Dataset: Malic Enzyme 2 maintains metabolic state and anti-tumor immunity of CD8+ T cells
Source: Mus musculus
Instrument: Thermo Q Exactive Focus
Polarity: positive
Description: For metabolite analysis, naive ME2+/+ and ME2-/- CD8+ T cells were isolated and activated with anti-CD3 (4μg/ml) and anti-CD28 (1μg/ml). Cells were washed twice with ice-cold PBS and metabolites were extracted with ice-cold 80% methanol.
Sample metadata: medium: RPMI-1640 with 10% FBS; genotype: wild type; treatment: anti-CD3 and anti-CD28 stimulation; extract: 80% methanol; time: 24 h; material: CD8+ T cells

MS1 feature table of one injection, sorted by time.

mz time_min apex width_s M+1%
185.077 15.52 2.2e5 21 -
139.123 15.52 2.1e5 26 -
502.002 15.52 2.0e5 19 -
184.181 15.52 1.2e5 69 -
414.850 15.52 1.1e5 31 -
567.962 15.52 1.1e5 19 -
993.706 15.53 1.1e6 10 -
115.123 15.53 5.7e5 53 -
198.989 15.53 4.6e5 220 -
87.092 15.53 3.1e5 57 -
222.005 15.53 2.9e5 60 -
998.503 15.53 2.6e5 8 -
545.980 15.53 2.4e5 18 -
993.906 15.55 9.7e5 9 -
993.305 15.55 9.2e5 10 30
994.107 15.55 5.9e5 9 -
998.102 15.55 5.7e5 9 -
997.702 15.55 3.5e5 10 -
828.089 15.55 1.6e5 8 97
993.505 15.56 1.2e6 9 12
113.107 15.56 4.3e5 38 -
993.105 15.56 4.0e5 11 -
997.501 15.56 2.1e5 9 -
992.309 15.56 1.8e5 9 -
827.923 15.56 1.5e5 8 159
563.978 15.56 1.3e5 18 -
282.871 15.56 1.2e5 26 -
831.753 15.56 1.1e5 4 -
523.998 15.58 5.6e5 25 16
988.113 15.58 5.5e5 8 -
268.893 15.58 3.2e5 86 -
987.711 15.58 2.4e5 6 -
992.509 15.58 2.3e5 6 -
992.910 15.58 1.5e5 9 -
988.313 15.59 5.8e5 9 -
987.912 15.59 4.0e5 8 52
992.710 15.59 2.1e5 7 -
823.595 15.59 1.2e5 8 80
111.092 15.61 2.2e5 84 -
271.889 15.61 1.7e5 40 -
326.852 15.61 1.4e5 59 -
988.514 15.62 3.8e5 8 -
988.715 15.62 2.5e5 8 -
202.886 15.62 1.3e5 55 -
308.886 15.67 1.8e5 63 -
338.342 15.70 4.0e5 44 -
242.878 15.72 1.4e5 45 -
282.279 15.73 2.1e5 61 -
146.980 15.87 1.8e5 75 -
228.196 15.89 1.2e5 67 -
265.112 15.90 1.6e6 19 11
122.071 15.90 2.9e5 19 -
250.093 15.92 3.8e5 22 -
320.079 15.92 1.8e5 17 -
144.048 15.92 1.1e5 19 -
298.097 15.93 1.3e5 43 -
249.907 15.96 1.3e5 62 -
238.898 15.98 1.6e5 84 -
149.128 16.01 9.4e5 28 8
71.073 16.01 1.5e5 17 -
601.335 16.07 1.2e5 15 -
308.091 16.08 1.3e5 82 -
72.081 16.16 1.8e6 49 -
202.921 16.16 3.8e5 93 -
264.889 16.16 1.2e5 70 -
266.944 16.18 1.1e5 85 -
104.992 16.19 2.4e6 43 -
162.929 16.21 3.2e5 92 -
198.905 16.21 1.6e5 90 -
96.957 16.24 2.3e5 179 -
260.880 16.24 1.8e5 83 -
779.138 16.27 1.4e5 9 -
242.642 16.28 1.1e6 8 28
484.276 16.28 4.3e5 7 26
910.825 16.28 3.5e5 8 -
777.854 16.28 2.1e5 6 -
779.281 16.28 2.0e5 11 -
159.168 16.28 1.6e5 192 -
910.239 16.28 1.6e5 7 -
777.783 16.28 1.6e5 16 -
906.994 16.30 5.0e5 13 -
989.266 16.30 3.3e5 11 -
908.826 16.30 2.9e5 15 -
989.174 16.30 2.7e5 11 -
906.743 16.30 2.5e5 15 -
839.303 16.30 2.3e5 9 -
777.424 16.30 1.8e5 4 -
203.114 16.30 1.6e5 20 -
847.293 16.30 1.4e5 68 -
88.076 16.31 1.7e6 154 -
837.612 16.31 3.4e5 11 -
991.446 16.31 3.4e5 6 -
777.567 16.31 3.3e5 9 -
838.994 16.31 3.1e5 10 -
839.149 16.31 2.9e5 12 -
991.628 16.31 2.7e5 8 -
991.264 16.31 2.3e5 11 -
907.579 16.31 1.8e5 10 -
838.840 16.31 1.7e5 12 -
911.989 16.31 1.6e5 12 -
